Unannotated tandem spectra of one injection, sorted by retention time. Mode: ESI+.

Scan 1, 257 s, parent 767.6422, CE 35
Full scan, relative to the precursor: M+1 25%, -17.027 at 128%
m/z	RelativeIntensity
86.0961	100
116.8649	32
125.8634	32
132.9463	39
150.0725	39
233.1019	47
245.1855	68
245.8677	49
246.1880	54
254.1459	48
286.1964	42
312.7433	43
321.7479	45
365.2708	46
371.8382	59
394.0558	49
420.1022	53
447.8381	47
563.4624	48
666.5528	56

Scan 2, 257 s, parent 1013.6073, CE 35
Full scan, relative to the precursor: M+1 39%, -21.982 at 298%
m/z	RelativeIntensity
114.0673	1
129.0098	1
138.1183	2
153.1658	2
188.0521	2
485.7296	2
491.4728	2
503.7904	2
519.3530	5
633.4205	2
636.4091	2
639.9216	2
682.4171	5
783.4763	5
829.4840	8
896.5620	6
942.5672	11
996.4578	2
1013.6034	100

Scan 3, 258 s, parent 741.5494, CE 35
m/z	RelativeIntensity
86.0960	8
87.0995	2
155.1331	2
191.1760	1
221.9598	1
245.1854	4
246.1892	4
247.1913	2
276.1795	2
279.1673	2
350.3900	2
402.2978	3
422.3832	2
451.3816	2
460.2566	2
469.3765	2
515.3813	16
582.4650	4
583.4777	2
586.9698	2
589.3348	2
598.4515	4
628.4653	26
631.6104	2
668.5624	2
696.5597	5
711.5416	3
741.5491	100

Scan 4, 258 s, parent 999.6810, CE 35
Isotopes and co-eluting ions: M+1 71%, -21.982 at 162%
m/z	RelativeIntensity
111.0744	1
111.0778	2
114.0259	1
142.9265	1
183.9565	1
241.8042	2
285.7726	1
312.0118	2
461.3966	2
521.5388	2
616.6282	2
618.5070	2
728.6976	2
914.5272	2
955.6523	7
971.6881	2
981.6654	4
999.6804	100

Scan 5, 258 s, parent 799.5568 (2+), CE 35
m/z	RelativeIntensity
147.3586	4
173.4560	4
173.4654	4
184.0733	2
219.1740	100

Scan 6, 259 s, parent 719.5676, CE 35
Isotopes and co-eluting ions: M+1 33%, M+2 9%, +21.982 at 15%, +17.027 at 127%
m/z	RelativeIntensity
86.0968	100
110.0967	3
127.1233	3
132.1024	4
154.1595	3
155.1185	3
199.1816	12
200.1654	4
227.1765	9
245.1874	52
318.3184	3
334.3115	3
358.2722	5
427.2930	2
429.3877	3
447.3978	36
475.3926	42
492.4201	7
493.4039	13
560.4822	4
588.4762	3
606.4880	14
691.5775	7
719.5710	5

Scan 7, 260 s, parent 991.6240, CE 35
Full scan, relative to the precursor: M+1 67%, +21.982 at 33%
m/z	RelativeIntensity
111.1235	29
116.9660	28
132.9968	31
159.0911	89
181.1530	34
269.0884	47
430.1977	38
451.3688	83
479.3630	100
529.0291	47
564.2843	52
625.1848	49
632.6417	43
642.4285	72
645.4682	44
864.3464	47
963.6345	87
991.6266	52

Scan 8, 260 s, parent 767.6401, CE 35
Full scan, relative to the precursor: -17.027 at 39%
m/z	RelativeIntensity
86.0961	100
87.0995	15
95.9110	14
112.8461	18
128.0959	17
200.7705	21
200.8470	20
205.7562	21
209.9184	21
245.1853	67
246.1888	52
281.8712	28
458.3787	26
602.2692	29
609.4900	46
685.4122	27
722.5764	30
757.6282	25

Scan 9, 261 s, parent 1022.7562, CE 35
m/z	RelativeIntensity
181.8622	10
221.1989	12
248.2592	13
540.3135	23
544.0108	14
558.3230	100
640.7951	13
653.2665	16
959.6865	27
977.6954	64

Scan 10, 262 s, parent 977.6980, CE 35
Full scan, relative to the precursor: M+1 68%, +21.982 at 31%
m/z	RelativeIntensity
112.0753	24
127.9090	14
134.0569	15
135.0005	14
175.2275	17
187.1432	19
219.0957	16
374.2515	19
403.4773	20
426.2276	21
540.3129	28
558.3229	100
844.0852	25
977.6960	52

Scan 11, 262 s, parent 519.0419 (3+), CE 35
m/z	RelativeIntensity
133.0855	47
147.3443	18
147.3540	37
147.3633	22
147.3744	23
147.3828	12
149.5527	13
169.3013	10
173.4608	100
177.1114	15
203.5732	12
225.0639	13
236.5535	13
288.2509	13
423.0426	13
447.2674	17
503.3065	51
568.7995	13
835.6395	14
907.9377	14
997.9266	13
1094.6169	14
1108.7957	14
1141.7926	13

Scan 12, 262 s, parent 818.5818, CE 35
m/z	RelativeIntensity
89.0595	76
95.0412	30
96.0782	29
96.9024	31
102.1070	32
125.1442	43
133.0855	100
179.1708	44
191.0713	44
241.2160	56
310.2199	55
419.8561	62
492.9275	60
595.8466	53
627.3562	58
630.0972	64

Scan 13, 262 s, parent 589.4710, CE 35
m/z	RelativeIntensity
79.9852	54
144.0803	100
161.1072	68
165.0909	97
217.1674	62
373.1465	68
419.2994	61

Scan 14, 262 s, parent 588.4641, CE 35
m/z	RelativeIntensity
177.8906	52
206.8982	55
315.8214	53
334.2402	100
358.3166	56
478.5587	58
515.0088	57
542.0491	51
588.4617	64

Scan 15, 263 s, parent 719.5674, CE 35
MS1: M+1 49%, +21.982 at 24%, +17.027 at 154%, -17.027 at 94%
m/z	RelativeIntensity
86.0968	100
87.1001	19
102.9483	5
132.1024	8
199.1810	8
227.1761	9
245.1874	34
246.1902	10
257.0323	6
291.8895	6
296.1967	6
347.3085	6
352.0891	6
447.3954	8
448.3694	6
448.4003	21
475.3941	11
476.3961	39
493.7929	6
494.4050	10
534.9047	5
607.4900	9
672.7466	5
692.5786	7

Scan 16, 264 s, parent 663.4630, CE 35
m/z	RelativeIntensity
106.0929	4
141.9137	5
177.0541	16
279.2216	5
327.0784	14
333.3745	5
383.1409	11
439.2028	19
439.6630	5
495.2655	32
551.3279	15
603.7892	5
607.3901	16
643.4817	5
663.4626	100

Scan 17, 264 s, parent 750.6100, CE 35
m/z	RelativeIntensity
86.0962	79
89.0594	29
105.9369	28
133.0215	38
136.0181	35
204.2055	42
206.8587	42
210.2484	41
217.1544	100
259.8607	43
261.8788	43
264.8355	41
295.0792	45
312.7440	44
461.4120	45
606.4845	83

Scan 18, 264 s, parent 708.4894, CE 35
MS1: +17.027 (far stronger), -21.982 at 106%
m/z	RelativeIntensity
87.1121	17
89.0600	43
133.0864	23
140.9655	16
175.0129	16
227.2013	26
383.1437	25
439.2067	22
469.8984	16
495.2688	46
551.3298	22
607.3931	24
663.4576	33
691.4632	24
708.4984	100

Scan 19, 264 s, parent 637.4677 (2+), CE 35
m/z	RelativeIntensity
120.1780	8
121.2257	8
121.4599	10
133.0854	20
134.8791	9
135.5692	10
137.7502	8
173.4599	100
177.1120	19
181.7078	11
184.7585	10
184.7673	11
205.6734	10
208.6564	13
210.9139	11
225.1669	13
228.5616	10
233.5079	10
314.4070	12
337.5237	12
420.3850	17
574.9675	14
728.3460	12
764.8020	13
904.4300	14
1093.1534	13

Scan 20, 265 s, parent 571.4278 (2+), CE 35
m/z	RelativeIntensity
124.0252	12
131.0706	10
133.0855	78
147.3340	11
147.3445	17
147.3543	28
147.3631	29
147.3732	17
147.3829	21
173.4605	100
177.1116	23
181.3962	14
183.6386	13
197.6293	15
199.6264	14
270.8593	14
344.4807	14
371.2283	21
373.2318	29
382.2108	14
400.7445	14
539.4669	18
555.4358	42
573.4957	29
605.7295	15
832.9556	18
1007.0565	15

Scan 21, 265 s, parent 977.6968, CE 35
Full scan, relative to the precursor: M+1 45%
m/z	RelativeIntensity
97.0266	13
159.9187	22
263.1109	26
290.1349	25
391.1132	26
540.3138	35
558.3247	100
585.0738	31
669.4258	26
801.8242	29

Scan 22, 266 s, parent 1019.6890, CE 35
m/z	RelativeIntensity
121.9801	23
126.0428	24
128.1425	23
596.3076	100

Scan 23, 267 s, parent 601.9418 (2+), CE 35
m/z	RelativeIntensity
133.0855	39
147.3392	14
147.3484	15
147.3577	37
147.3682	23
147.3776	16
155.0593	13
173.4555	42
173.4651	53
177.1116	26
195.5818	13
205.1581	13
221.3348	14
257.7647	15
289.2624	16
308.1775	14
325.3228	15
335.2690	56
365.0317	14
416.2561	18
417.2597	34
603.5439	100
761.5392	16
768.3886	15
769.7638	16
989.9026	14
1075.6876	13
1104.2218	14

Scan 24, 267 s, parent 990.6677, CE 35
m/z	RelativeIntensity
110.0943	14
118.8578	15
149.8540	22
163.1110	29
219.1738	73
246.3107	18
326.2087	20
433.9987	21
471.2022	100
563.2249	23
583.3249	47
637.2643	65
693.3281	26

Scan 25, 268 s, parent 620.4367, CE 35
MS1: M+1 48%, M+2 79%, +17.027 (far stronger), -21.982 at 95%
m/z	RelativeIntensity
89.0593	30
126.9654	12
133.0857	35
223.9017	11
227.2004	13
233.1891	34
277.2155	24
314.7112	12
334.2403	16
348.2568	17
352.2512	14
475.2637	11
602.4818	15
603.4084	26
620.4406	100

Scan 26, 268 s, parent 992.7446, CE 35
m/z	RelativeIntensity
151.0226	51
158.0205	53
198.2075	66
210.9888	59
211.1386	54
314.3414	67
372.2256	71
374.9811	74
646.6002	77
646.6721	84
817.1877	69
977.6959	100

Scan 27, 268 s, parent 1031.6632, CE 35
m/z	RelativeIntensity
100.9642	22
144.0900	32
150.8715	32
159.0916	62
213.0706	41
491.4021	54
519.3948	54
529.6177	48
573.2361	41
582.2921	100

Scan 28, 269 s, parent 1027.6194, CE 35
m/z	RelativeIntensity
104.8854	5
140.8364	6
191.8978	7
212.9019	7
246.7202	7
327.9106	8
327.9324	9
352.9932	8
467.1526	8
467.7980	8
591.6074	8
737.3986	8
797.5001	9
956.5778	17
1027.6218	100

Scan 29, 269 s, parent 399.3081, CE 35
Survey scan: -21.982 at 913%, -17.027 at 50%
m/z	RelativeIntensity
71.0854	10
79.0660	12
96.0424	12
133.0468	11
399.3076	100

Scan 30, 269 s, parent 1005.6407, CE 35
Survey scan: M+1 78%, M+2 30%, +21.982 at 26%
m/z	RelativeIntensity
136.0753	33
157.1462	26
159.0914	96
187.0854	28
283.1435	32
447.3743	40
465.3835	97
483.3935	71
493.3794	98
656.4427	100
674.4505	45
821.5161	41
822.4136	33
977.6483	62
1005.6401	41

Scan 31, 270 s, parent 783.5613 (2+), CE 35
m/z	RelativeIntensity
136.9125	4
146.9989	5
150.4789	4
173.4601	100
202.1938	5
241.7423	6
616.5751	7
814.8940	6
950.0869	7
1062.4449	6
1352.1050	6
1522.0652	9

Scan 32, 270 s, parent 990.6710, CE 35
m/z	RelativeIntensity
118.9174	43
147.1356	38
163.1109	59
189.1393	45
219.1737	83
230.9672	51
286.8916	44
380.2610	44
458.9222	50
471.2008	86
490.5105	55
527.2639	100
564.6389	53
637.2646	92
797.7023	59
898.9047	55

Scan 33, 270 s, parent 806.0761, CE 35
m/z	RelativeIntensity
89.0594	100
126.0881	46
133.0862	56
273.2027	54
301.9034	74
617.0641	64
668.8422	63
671.8997	67
740.2679	64
791.1367	78

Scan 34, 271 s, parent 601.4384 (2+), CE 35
m/z	RelativeIntensity
133.0856	55
133.3320	11
134.0891	14
139.2818	11
148.0600	13
171.3300	13
173.4583	100
177.1118	18
177.3475	13
190.8817	13
194.6537	12
234.5125	13
237.8994	13
269.9968	14
310.5991	14
315.0456	13
315.4512	13
335.2690	20
394.9294	16
417.2607	22
603.4077	25
603.5472	35
647.7203	13
716.9370	15
744.1833	15
906.1594	17
1052.7644	15
1110.8239	15

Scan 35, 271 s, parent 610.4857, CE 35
m/z	RelativeIntensity
89.0593	28
212.8952	22
252.2689	28
262.3312	23
280.2182	26
295.2259	28
420.3828	81
434.4004	34
546.4895	52
564.8203	24
610.4850	100

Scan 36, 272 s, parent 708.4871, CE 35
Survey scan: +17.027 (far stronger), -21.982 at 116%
m/z	RelativeIntensity
86.0966	2
89.0601	6
133.0863	3
177.1127	3
227.2017	6
233.1909	4
277.2166	3
327.0802	14
383.1439	31
439.2063	47
495.2261	2
495.2694	100
551.3320	47
576.6645	2
607.3949	34
663.4582	56
691.4647	4

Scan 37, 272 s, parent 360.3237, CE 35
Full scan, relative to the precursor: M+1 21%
m/z	RelativeIntensity
61.9675	6
76.0613	5
149.9267	6
181.1596	5
275.7115	7
279.9649	5
360.3238	100

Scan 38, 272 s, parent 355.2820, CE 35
m/z	RelativeIntensity
73.0784	14
96.1227	14
135.9641	14
143.9655	16
161.1945	16
205.7614	15
219.0383	15
355.2820	100

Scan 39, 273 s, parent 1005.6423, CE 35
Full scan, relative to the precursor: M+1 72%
m/z	RelativeIntensity
120.0806	44
159.0913	52
188.8508	32
220.8980	34
279.7812	46
397.6529	39
465.3844	45
493.3779	100
582.2912	71
803.5109	58
872.5485	45
977.6432	93
1005.6319	68

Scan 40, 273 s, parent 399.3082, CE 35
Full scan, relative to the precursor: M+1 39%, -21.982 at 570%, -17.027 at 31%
m/z	RelativeIntensity
111.0219	6
170.0724	6
181.9301	7
346.8203	7
381.8025	7
399.3078	100

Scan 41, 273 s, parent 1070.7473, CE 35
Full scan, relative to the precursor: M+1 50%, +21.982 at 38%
m/z	RelativeIntensity
105.1068	17
116.1206	20
127.1082	21
170.2105	25
173.2232	24
206.8585	25
273.8101	27
373.1291	30
470.7276	33
629.3658	79
647.3757	100

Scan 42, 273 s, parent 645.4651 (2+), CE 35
m/z	RelativeIntensity
115.7694	5
120.5051	6
126.2055	6
133.0854	14
161.4671	7
173.4578	80
173.4672	17
184.6049	7
262.2524	35
274.5895	9
283.0948	8
389.0228	9
439.1343	9
450.0439	9
488.4455	46
506.4558	100
629.4671	14
647.4554	26
647.6074	18
694.8638	10
945.0366	9
1158.6681	9

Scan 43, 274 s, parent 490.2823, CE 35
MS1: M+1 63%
m/z	RelativeIntensity
127.1610	24
229.1565	20
325.9815	19
360.3228	100
437.2547	20

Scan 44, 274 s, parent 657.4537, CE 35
m/z	RelativeIntensity
89.0593	41
98.9839	100
177.1122	16
253.9567	16
283.7716	15
310.8907	16
327.0399	15

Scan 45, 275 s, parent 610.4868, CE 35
m/z	RelativeIntensity
96.8771	20
104.9491	15
106.8806	16
137.1062	19
137.8620	16
223.9940	20
252.2685	30
295.2267	23
420.3825	39
434.3963	40
546.4886	40
591.4459	18
610.4855	100

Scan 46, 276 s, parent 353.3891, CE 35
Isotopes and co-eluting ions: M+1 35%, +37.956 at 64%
m/z	RelativeIntensity
243.2746	3
247.1097	2
252.2918	3
264.2032	2
314.0474	3
340.1492	3
353.3889	100

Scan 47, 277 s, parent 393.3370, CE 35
m/z	RelativeIntensity
71.0853	57
117.8367	29
126.0544	35
127.0386	100
232.0207	27
253.1788	36
261.2015	35
357.9965	34
373.9916	32

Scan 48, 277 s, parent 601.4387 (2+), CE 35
m/z	RelativeIntensity
121.9978	19
123.5207	14
125.1558	13
133.0856	60
137.3941	14
143.9490	15
162.8599	17
167.9220	19
168.3886	17
173.4554	63
173.4649	100
177.1117	45
177.9527	18
207.4757	19
221.1377	21
228.7585	19
254.9808	18
276.7740	19
335.2683	26
417.2589	49
529.7681	22
712.6627	24

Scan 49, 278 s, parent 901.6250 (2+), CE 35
m/z	RelativeIntensity
147.2974	27
147.3436	31
147.3536	75
147.3630	66
147.3729	35
147.3839	29
151.3307	21
173.4556	96
173.4652	100
304.8607	29
307.9796	26
316.8093	34
327.2551	26
452.1213	29
481.8842	30
597.1791	28
886.6472	31
964.0541	35
1249.2249	35
1586.3751	32

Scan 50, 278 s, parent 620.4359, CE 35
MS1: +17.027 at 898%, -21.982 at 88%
m/z	RelativeIntensity
89.0595	37
96.8778	15
108.0041	15
109.9519	13
133.0854	15
141.9659	17
168.0757	14
237.0612	14
247.9160	15
277.2151	32
466.5364	15
603.4095	37
620.4402	100

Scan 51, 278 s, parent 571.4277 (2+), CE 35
m/z	RelativeIntensity
117.3739	6
118.8661	6
121.8328	5
133.0856	42
135.0903	7
142.7999	6
163.4838	8
173.4540	21
173.4633	100
177.1116	10
219.6625	8
225.4256	8
254.8278	9
275.7043	9
282.1330	10
285.1781	9
351.9052	9
371.2249	12
393.6279	9
436.0706	10
531.4031	9
555.4340	11
573.3629	10
573.5330	10
711.7090	9
754.7444	10
1044.0759	10
1128.4586	11

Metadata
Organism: Homo sapiens
Mass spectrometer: Obitrap ID-X Tribrid
Study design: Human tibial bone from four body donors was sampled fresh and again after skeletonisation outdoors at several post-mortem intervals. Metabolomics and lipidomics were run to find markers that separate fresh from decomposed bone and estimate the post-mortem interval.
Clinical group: deceased body donor
Decomposition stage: Skeletonised
Time: 219 days post-mortem
Material: tibial bone
Method: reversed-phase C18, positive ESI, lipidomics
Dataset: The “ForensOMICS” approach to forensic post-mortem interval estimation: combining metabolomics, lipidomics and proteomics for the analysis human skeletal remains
